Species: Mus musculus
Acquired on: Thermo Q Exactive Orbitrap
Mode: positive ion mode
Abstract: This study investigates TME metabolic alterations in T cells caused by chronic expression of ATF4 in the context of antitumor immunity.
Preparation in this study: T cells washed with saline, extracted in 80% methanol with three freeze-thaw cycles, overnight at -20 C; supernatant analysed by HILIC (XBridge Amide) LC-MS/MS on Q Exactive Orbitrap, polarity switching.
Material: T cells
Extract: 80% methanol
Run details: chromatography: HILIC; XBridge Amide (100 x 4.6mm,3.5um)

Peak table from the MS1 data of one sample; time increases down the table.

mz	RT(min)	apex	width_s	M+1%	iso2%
140.0681	8.25	4.7e5	17	-	-
299.0431	8.25	1.5e5	17	-	-
237.2321	8.25	1.4e5	24	15	-
118.0821	8.25	1.1e5	47	-	-
375.2482	8.25	8.0e4	12	-	-
235.1649	8.25	6.8e4	14	-	-
283.0695	8.25	6.7e4	15	-	-
264.2427	8.25	6.3e4	29	-	-
119.0833	8.25	6.2e4	27	-	-
512.4890	8.25	4.8e4	14	-	-
178.0860	8.25	4.4e4	17	-	-
177.1363	8.25	3.7e4	12	-	-
191.1177	8.25	2.7e4	9	-	-
166.0536	8.25	2.6e4	10	-	-
215.1751	8.28	5.4e5	9	11	-
434.3117	8.28	2.6e5	20	-	-
241.1906	8.28	1.4e5	7	-	-
160.9012	8.28	1.3e5	26	-	-
251.1962	8.28	1.3e5	7	-	-
144.9272	8.28	1.2e5	19	-	-
118.1225	8.28	1.2e5	12	-	-
174.1487	8.28	9.2e4	10	-	-
152.0539	8.28	8.3e4	464	-	-
118.0919	8.28	6.3e4	37	-	-
186.9951	8.28	6.0e4	27	-	-
166.1073	8.28	4.9e4	17	-	-
298.2483	8.28	3.9e4	9	-	-
65.0192	8.28	3.8e4	71	-	-
157.0453	8.28	3.6e4	17	-	-
279.0586	8.28	3.5e4	12	-	-
99.0916	8.28	3.1e4	37	-	-
372.3212	8.28	2.9e4	14	-	-
128.9536	8.31	3.9e4	15	-	-
183.1238	8.31	2.7e4	12	-	-
196.1079	8.31	2.3e4	12	-	-
548.4166	8.36	1.7e5	12	-	-
267.1942	8.36	1.5e5	8	-	-
108.0807	8.36	1.4e5	12	-	-
174.1618	8.36	9.6e4	9	-	-
173.1586	8.36	8.7e4	7	-	-
